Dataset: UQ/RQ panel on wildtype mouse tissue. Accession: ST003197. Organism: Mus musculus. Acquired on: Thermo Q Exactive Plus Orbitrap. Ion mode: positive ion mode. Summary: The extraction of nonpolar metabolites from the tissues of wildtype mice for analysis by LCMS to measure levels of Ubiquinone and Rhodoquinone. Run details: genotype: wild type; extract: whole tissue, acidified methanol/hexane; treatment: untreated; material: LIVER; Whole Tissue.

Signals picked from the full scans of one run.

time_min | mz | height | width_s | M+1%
9.26 | 675.500 | 1.8e4 | 1 | -
9.27 | 949.682 | 2.2e4 | 2 | -
9.27 | 765.529 | 1.5e4 | 2 | -
9.27 | 840.670 | 2.0e4 | 4 | -
9.27 | 659.525 | 1.7e4 | 3 | -
9.27 | 959.714 | 1.4e4 | 6 | -
9.27 | 879.651 | 3.1e4 | 4 | 64
9.27 | 639.411 | 2.1e4 | 19 | -
9.27 | 930.679 | 1.6e4 | 5 | -
9.27 | 648.475 | 1.6e4 | 16 | -
9.27 | 901.666 | 1.5e4 | 2 | -
9.27 | 691.496 | 1.3e4 | 3 | -
9.27 | 815.633 | 1.5e4 | 3 | -
9.28 | 737.548 | 2.1e4 | 1 | -
9.28 | 732.546 | 1.6e4 | 2 | -
9.28 | 713.434 | 1.5e4 | 1 | -
9.28 | 693.475 | 1.8e4 | 10 | -
9.28 | 750.517 | 1.4e4 | 1 | -
9.29 | 677.483 | 1.7e4 | 1 | -
9.29 | 600.465 | 1.5e4 | 1 | -
9.29 | 649.449 | 2.5e4 | 9 | -
9.29 | 809.577 | 1.5e4 | 1 | -
9.29 | 842.690 | 1.8e4 | 2 | 83
9.29 | 802.596 | 1.5e4 | 3 | -
9.29 | 811.566 | 2.1e4 | 2 | -
9.29 | 793.573 | 1.5e4 | 2 | -
9.30 | 835.591 | 1.6e4 | 3 | 68
9.30 | 926.700 | 2.3e4 | 2 | -
9.30 | 947.693 | 2.1e4 | 2 | -
9.30 | 787.582 | 1.9e4 | 2 | -
9.30 | 757.578 | 1.8e4 | 7 | -
9.30 | 963.720 | 1.6e4 | 2 | 54
9.30 | 955.718 | 1.6e4 | 5 | -
9.30 | 601.521 | 1.4e4 | 4 | -
9.30 | 930.678 | 1.4e4 | 2 | -
9.30 | 710.514 | 1.3e4 | 10 | -
9.30 | 785.569 | 2.7e4 | 6 | -
9.30 | 645.450 | 2.0e4 | 3 | -
9.30 | 840.688 | 1.8e4 | 2 | -
9.30 | 630.618 | 1.8e4 | 2 | -
9.30 | 888.757 | 1.5e4 | 1 | -
9.31 | 861.619 | 1.9e4 | 2 | 57
9.31 | 947.677 | 1.6e4 | 1 | -
9.31 | 810.552 | 1.5e4 | 6 | -
9.31 | 809.588 | 1.5e4 | 2 | -
9.31 | 643.441 | 1.4e4 | 2 | -
9.32 | 926.708 | 2.9e4 | 1 | -
9.32 | 811.582 | 2.8e4 | 3 | -
9.32 | 673.488 | 2.5e4 | 9 | -
9.32 | 872.764 | 2.4e4 | 4 | -
9.32 | 775.576 | 2.4e4 | 6 | -
9.32 | 950.683 | 2.2e4 | 6 | -
9.32 | 928.702 | 2.1e4 | 2 | -
9.32 | 621.445 | 2.0e4 | 1 | -
9.32 | 641.357 | 2.0e4 | 9 | -
9.32 | 838.625 | 2.0e4 | 4 | -
9.32 | 880.646 | 1.8e4 | 2 | -
9.32 | 864.652 | 1.8e4 | 12 | -
9.32 | 944.724 | 1.7e4 | 1 | -
9.32 | 952.716 | 1.7e4 | 4 | -
9.32 | 843.717 | 1.7e4 | 2 | -
9.32 | 942.716 | 1.6e4 | 5 | -
9.32 | 948.696 | 1.6e4 | 3 | -
9.32 | 967.715 | 1.6e4 | 3 | -
9.32 | 675.500 | 1.5e4 | 3 | -
9.32 | 774.573 | 1.4e4 | 2 | -
9.32 | 687.449 | 1.4e4 | 2 | -
9.32 | 813.603 | 2.8e4 | 4 | -
9.32 | 842.702 | 1.8e4 | 2 | -
9.32 | 605.411 | 1.6e4 | 2 | -
9.32 | 957.710 | 1.6e4 | 2 | -
9.32 | 817.586 | 1.5e4 | 2 | 53
9.32 | 946.727 | 1.4e4 | 3 | -
9.32 | 765.519 | 1.4e4 | 2 | -
9.33 | 639.411 | 2.0e4 | 15 | -
9.33 | 605.421 | 1.6e4 | 2 | 28
9.33 | 614.490 | 1.6e4 | 7 | -
9.33 | 603.446 | 1.5e4 | 6 | -
9.33 | 750.522 | 1.3e4 | 1 | -
9.33 | 930.679 | 1.6e4 | 1 | -
9.33 | 793.582 | 1.6e4 | 2 | -
9.34 | 877.747 | 1.5e4 | 2 | -
9.34 | 737.547 | 2.0e4 | 6 | -
9.34 | 721.504 | 1.4e4 | 7 | -
9.34 | 839.669 | 2.9e4 | 3 | -
9.34 | 902.713 | 1.9e4 | 3 | -
9.34 | 677.485 | 1.9e4 | 4 | -
9.34 | 659.526 | 1.8e4 | 2 | -
9.34 | 723.508 | 1.6e4 | 5 | -
9.34 | 653.468 | 1.4e4 | 13 | -
9.34 | 851.605 | 1.4e4 | 6 | -
9.34 | 650.447 | 1.3e4 | 2 | -
9.34 | 781.583 | 1.3e4 | 3 | -
9.34 | 705.514 | 1.3e4 | 3 | -
9.35 | 899.736 | 2.6e4 | 7 | -
9.35 | 835.578 | 1.6e4 | 1 | -
9.35 | 765.528 | 1.4e4 | 1 | -
9.35 | 929.669 | 3.2e4 | 17 | -
9.35 | 799.575 | 2.7e4 | 3 | 61
9.35 | 757.582 | 2.1e4 | 4 | -
9.35 | 899.759 | 1.9e4 | 1 | -
9.35 | 947.696 | 1.8e4 | 1 | -
9.35 | 614.485 | 1.6e4 | 2 | -
9.36 | 863.655 | 3.3e4 | 11 | -
9.36 | 941.729 | 3.3e4 | 5 | -
9.36 | 943.721 | 2.9e4 | 7 | -
9.36 | 839.666 | 2.6e4 | 2 | 78
9.36 | 858.670 | 2.4e4 | 22 | -
9.36 | 813.618 | 2.2e4 | 2 | -
9.36 | 809.586 | 2.1e4 | 1 | -
9.36 | 859.683 | 2.1e4 | 5 | -
9.36 | 842.699 | 2.1e4 | 5 | 72
9.36 | 856.655 | 2.0e4 | 6 | -
9.36 | 825.596 | 1.7e4 | 3 | -
9.36 | 713.449 | 1.6e4 | 6 | -
9.36 | 803.594 | 1.6e4 | 7 | -
9.36 | 810.559 | 1.4e4 | 1 | -
9.36 | 950.700 | 1.5e4 | 1 | -
9.36 | 764.530 | 1.4e4 | 1 | -
9.36 | 947.687 | 2.3e4 | 5 | -
9.36 | 759.567 | 1.7e4 | 6 | -
9.36 | 802.599 | 1.5e4 | 2 | -
9.36 | 955.721 | 1.4e4 | 1 | -
9.36 | 837.599 | 2.1e4 | 3 | -
9.36 | 861.618 | 1.6e4 | 2 | -
9.36 | 944.721 | 1.5e4 | 6 | -
9.37 | 642.513 | 1.6e4 | 25 | -
9.37 | 693.472 | 1.3e4 | 1 | -
9.37 | 750.521 | 1.5e4 | 2 | -
9.38 | 879.624 | 3.2e4 | 6 | -
9.38 | 619.438 | 2.2e4 | 7 | -
9.38 | 669.419 | 2.3e4 | 1 | -
9.38 | 942.725 | 1.8e4 | 5 | -
9.38 | 924.766 | 2.9e4 | 2 | -
9.38 | 785.569 | 2.9e4 | 3 | -
9.38 | 813.606 | 2.4e4 | 4 | -
9.38 | 773.566 | 2.4e4 | 12 | -
9.38 | 645.450 | 2.2e4 | 6 | -
9.38 | 688.529 | 2.1e4 | 20 | -
9.38 | 967.713 | 1.8e4 | 7 | -
9.38 | 821.611 | 1.5e4 | 9 | -
9.38 | 751.526 | 1.4e4 | 2 | -
9.38 | 653.475 | 1.4e4 | 2 | -
9.38 | 817.581 | 1.3e4 | 3 | -
9.38 | 801.596 | 2.9e4 | 23 | -
9.38 | 949.691 | 2.9e4 | 9 | -
9.38 | 879.650 | 2.7e4 | 2 | 66
9.38 | 811.577 | 2.4e4 | 3 | -
9.38 | 928.703 | 1.8e4 | 2 | -
9.38 | 845.610 | 1.6e4 | 12 | -
9.38 | 788.607 | 1.5e4 | 1 | -
9.38 | 877.749 | 1.4e4 | 2 | -
9.39 | 926.701 | 2.4e4 | 4 | -
9.39 | 945.715 | 2.1e4 | 2 | 61
9.39 | 879.738 | 1.4e4 | 2 | -
9.39 | 809.585 | 2.0e4 | 1 | -
9.39 | 774.580 | 1.7e4 | 15 | -
9.39 | 765.521 | 1.7e4 | 5 | -
9.39 | 614.488 | 1.5e4 | 9 | -
9.39 | 840.669 | 1.7e4 | 3 | -
9.39 | 814.642 | 1.6e4 | 3 | -
9.39 | 660.497 | 1.6e4 | 9 | -
9.39 | 693.478 | 1.5e4 | 3 | -
9.39 | 902.698 | 1.4e4 | 2 | -
9.39 | 941.716 | 2.9e4 | 1 | -
9.39 | 672.535 | 1.8e4 | 13 | -
9.39 | 835.597 | 1.7e4 | 7 | -
9.39 | 783.576 | 1.4e4 | 1 | -
9.40 | 669.423 | 2.9e4 | 7 | -
9.40 | 943.719 | 2.8e4 | 10 | -
9.40 | 787.591 | 2.4e4 | 6 | 61
9.40 | 775.577 | 2.4e4 | 4 | -
9.40 | 953.724 | 2.1e4 | 3 | -
9.40 | 856.650 | 2.0e4 | 3 | -
9.40 | 823.604 | 1.8e4 | 2 | -
9.40 | 819.598 | 1.8e4 | 14 | -
9.40 | 675.501 | 1.7e4 | 3 | -
9.40 | 965.719 | 1.5e4 | 3 | -
9.40 | 810.568 | 1.5e4 | 3 | -
9.40 | 963.710 | 1.4e4 | 3 | -
9.40 | 833.591 | 1.4e4 | 2 | -
9.40 | 748.553 | 1.4e4 | 4 | -
9.40 | 880.628 | 2.3e4 | 3 | -
9.40 | 823.580 | 1.4e4 | 2 | -
9.40 | 843.691 | 1.7e4 | 2 | -
9.40 | 969.722 | 1.6e4 | 7 | -
9.40 | 904.653 | 1.3e4 | 1 | -
9.41 | 605.417 | 1.9e4 | 3 | -
9.41 | 649.451 | 2.1e4 | 5 | -
9.41 | 793.583 | 1.9e4 | 7 | -
9.41 | 800.592 | 1.5e4 | 4 | -
9.41 | 765.531 | 1.4e4 | 2 | -
9.42 | 959.712 | 1.5e4 | 5 | -
9.42 | 713.434 | 1.5e4 | 2 | -
9.42 | 650.448 | 1.5e4 | 7 | -
9.42 | 963.726 | 1.4e4 | 4 | -
9.42 | 902.724 | 1.3e4 | 2 | -
9.42 | 941.728 | 3.0e4 | 3 | -
9.42 | 945.725 | 2.5e4 | 6 | -
9.42 | 835.578 | 1.7e4 | 1 | -
